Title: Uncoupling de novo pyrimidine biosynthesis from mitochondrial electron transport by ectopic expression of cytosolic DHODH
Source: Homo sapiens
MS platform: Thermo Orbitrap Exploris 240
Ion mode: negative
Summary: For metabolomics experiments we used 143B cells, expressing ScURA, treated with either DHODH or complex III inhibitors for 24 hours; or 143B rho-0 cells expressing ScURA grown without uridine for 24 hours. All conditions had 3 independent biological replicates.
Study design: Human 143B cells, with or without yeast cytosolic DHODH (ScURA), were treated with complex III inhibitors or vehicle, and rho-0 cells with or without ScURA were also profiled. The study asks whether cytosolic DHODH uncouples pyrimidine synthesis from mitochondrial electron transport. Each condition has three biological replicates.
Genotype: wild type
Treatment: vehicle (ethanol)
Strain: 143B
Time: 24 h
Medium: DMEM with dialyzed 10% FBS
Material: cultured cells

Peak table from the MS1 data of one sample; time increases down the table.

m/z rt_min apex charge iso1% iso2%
61.000 12.23 6.9e5 - - -
406.840 12.23 2.6e5 - - -
194.906 12.24 1.5e6 - - -
237.134 12.26 2.5e5 - - -
249.885 12.27 1.6e5 - - -
154.062 12.27 1.4e5 - - -
272.887 12.29 2.1e5 - - -
492.861 12.29 2.1e5 - - -
82.030 12.29 1.8e5 - - -
285.271 12.30 2.2e5 - - -
199.000 12.30 2.1e5 - - -
111.009 12.30 2.1e5 - - -
170.997 12.32 1.5e5 - - -
256.240 12.34 2.0e5 - - -
100.986 12.35 2.5e5 - - -
88.004 12.35 2.2e5 - - -
213.186 12.35 1.8e5 - - -
90.971 12.37 2.0e5 - - -
352.924 12.38 3.1e5 - - -
430.993 12.38 1.3e5 - - -
128.997 12.40 2.9e5 - - -
216.925 12.41 2.0e5 - - -
60.999 12.43 6.0e5 - - -
351.923 12.43 2.6e5 - - -
87.045 12.43 1.8e5 - - -
60.987 12.45 6.5e5 - - -
143.108 12.45 1.2e5 - - -
234.936 12.48 2.4e5 - - -
406.840 12.48 2.3e5 - - -
89.043 12.48 1.6e5 - - -
176.961 12.51 3.6e5 - - -
344.319 12.51 2.6e5 - - -
88.040 12.51 1.6e5 - - -
171.103 12.52 5.7e5 - - -
374.878 12.52 2.9e5 - - -
237.134 12.52 2.0e5 - - -
184.961 12.52 1.7e5 - - -
116.929 12.54 1.9e6 - - -
84.009 12.54 2.4e5 - - -
129.092 12.54 1.4e5 - - -
226.862 12.55 5.4e5 - - -
392.876 12.55 2.8e5 - - -
269.249 12.55 2.5e5 - - -
199.134 12.55 2.1e5 - - -
249.885 12.57 2.6e5 - - -
85.030 12.57 1.8e5 - - -
239.140 12.59 2.9e5 - - -
281.161 12.59 1.4e5 - - -
388.867 12.60 2.3e5 - - -
115.004 12.60 1.9e5 - - -
131.071 12.60 1.5e5 - - -
548.854 12.62 1.7e5 - - -
61.006 12.63 2.0e5 - - -
213.186 12.63 1.8e5 - - -
60.999 12.65 5.3e5 - - -
351.923 12.65 2.4e5 - - -
82.030 12.66 2.1e5 - - -
90.971 12.68 1.6e5 - - -
86.975 12.70 6.0e5 - - -
117.019 12.71 4.8e5 - - -
60.987 12.73 5.4e5 - - -
230.914 12.74 2.9e5 - - -
271.228 12.74 2.4e5 - - -
227.993 12.74 1.6e5 - - -
196.895 12.76 1.7e6 - - -
272.934 12.76 5.9e5 - - -
448.897 12.76 3.0e5 - - -
276.880 12.76 1.4e5 - - -
84.009 12.77 2.5e5 - - -
592.830 12.77 1.9e5 - - -
407.837 12.77 1.8e5 - - -
143.071 12.79 3.0e5 - - -
184.961 12.79 2.2e5 - - -
281.161 12.82 1.7e5 - - -
702.849 12.84 3.8e5 - - -
100.986 12.84 1.8e5 - - -
185.155 12.84 1.8e5 - - -
344.319 12.85 2.3e5 - - -
272.887 12.85 2.2e5 - - -
61.000 12.88 5.9e5 - - -
226.863 12.88 5.1e5 - - -
85.030 12.88 2.3e5 - - -
116.929 12.90 1.9e6 - - -
194.906 12.90 8.1e5 - - -
548.854 12.90 2.2e5 - - -
88.004 12.91 2.5e5 - - -
255.224 12.91 1.4e5 - - -
374.878 12.93 3.0e5 - - -
269.249 12.93 2.4e5 - - -
128.997 12.93 1.7e5 - - -
63.809 12.96 1.1e5 - - -
239.140 12.98 3.2e5 - - -
216.925 12.98 2.0e5 - - -
87.045 13.01 1.6e5 - - -
237.134 13.02 2.8e5 - - -
166.994 13.02 1.7e5 - - -
199.098 13.02 1.6e5 - - -
78.959 13.04 4.5e5 - - -
249.885 13.04 1.9e5 - - -
234.923 13.05 3.2e5 - - -
218.921 13.05 2.0e5 - - -
550.842 13.07 1.5e5 - - -
351.923 13.08 2.6e5 - - -
129.056 13.10 4.8e5 - - -
430.993 13.10 1.3e5 - - -
153.185 13.10 1.1e5 - - -
115.076 13.10 1.1e5 - - -
213.150 13.12 2.2e5 - - -
214.937 13.13 4.7e5 - - -
165.041 13.13 2.0e5 - - -
281.161 13.13 1.7e5 - - -
156.946 13.15 1.8e6 - - -
352.924 13.15 2.7e5 - - -
61.004 13.15 2.0e5 - - -
131.035 13.15 1.5e5 - - -
128.997 13.16 1.8e5 - - -
205.160 13.16 1.8e5 - - -
196.895 13.18 6.6e5 - - -
275.882 13.18 5.3e5 - - -
100.986 13.18 2.1e5 - - -
175.960 13.19 3.6e5 - - -
526.884 13.23 2.1e6 - - -
85.030 13.23 2.0e5 - - -
410.849 13.23 1.7e5 - - -
199.000 13.23 1.6e5 - - -
162.982 13.24 2.6e5 - - -
255.224 13.24 1.5e5 - - -
101.024 13.26 4.5e5 - - -
372.890 13.26 3.7e5 - - -
271.228 13.26 1.9e5 - - -
196.939 13.27 1.7e6 - - -
115.076 13.27 1.4e5 - - -
156.946 13.29 1.6e6 - - -
272.924 13.29 9.3e5 - - -
143.071 13.29 2.2e5 - - -
582.804 13.29 2.2e5 - - -
199.134 13.29 2.2e5 - - -
185.155 13.29 1.4e5 - - -
249.885 13.32 2.3e5 - - -
88.004 13.32 2.3e5 - - -
226.863 13.34 5.5e5 - - -
407.838 13.34 1.5e5 - - -
94.991 13.34 1.4e5 - - -
248.887 13.35 2.5e5 - - -
812.812 13.35 1.8e5 - - -
68.996 13.37 3.2e5 - - -
392.876 13.37 2.6e5 - - -
61.000 13.38 7.2e5 - - -
111.020 13.38 1.3e5 - - -
156.946 13.40 1.7e6 - - -
213.150 13.40 1.8e5 - - -
344.319 13.41 2.5e5 - - -
199.000 13.41 2.2e5 - - -
281.161 13.41 1.8e5 - - -
271.228 13.43 2.0e5 - - -
60.980 13.43 1.8e5 - - -
213.186 13.44 2.2e5 - - -
128.997 13.44 2.0e5 - - -
293.176 13.44 1.8e5 - - -
175.933 13.46 3.9e5 - - -
191.020 13.47 8.7e5 - - -
226.862 13.47 4.7e5 - - -
184.961 13.47 2.0e5 - - -
90.971 13.47 1.9e5 - - -
548.866 13.51 1.5e6 - - -
89.043 13.51 2.2e5 - - -
768.793 13.51 1.5e5 - - -
156.946 13.54 1.8e6 - - -
102.056 13.54 1.7e5 - - -
212.913 13.54 1.6e5 - - -
61.000 13.55 5.8e5 - - -
88.040 13.55 1.6e5 - - -
87.045 13.58 2.5e5 - - -
185.082 13.58 1.7e5 - - -
388.867 13.60 1.8e5 - - -
226.863 13.62 4.8e5 - - -
406.840 13.62 1.9e5 - - -
82.030 13.62 1.7e5 - - -
78.959 13.63 4.2e5 - - -
249.885 13.63 2.4e5 - - -
116.929 13.66 1.4e6 - - -
194.906 13.66 8.7e5 - - -
61.006 13.66 2.0e5 - - -
89.043 13.68 1.2e5 - - -
216.925 13.69 2.2e5 - - -
230.914 13.71 2.3e5 - - -
272.888 13.71 1.5e5 - - -
191.020 13.72 7.6e5 - - -
165.041 13.72 1.9e5 - - -
823.803 13.72 1.4e5 - - -
184.961 13.74 1.8e5 - - -
185.155 13.74 1.5e5 - - -
430.993 13.74 1.4e5 - - -
143.071 13.76 2.4e5 - - -
713.839 13.79 2.4e5 - - -
239.140 13.79 2.4e5 - - -
88.004 13.79 1.9e5 - - -
213.186 13.79 1.4e5 - - -
746.812 13.80 4.5e5 - - -
171.139 13.80 4.0e5 - - -
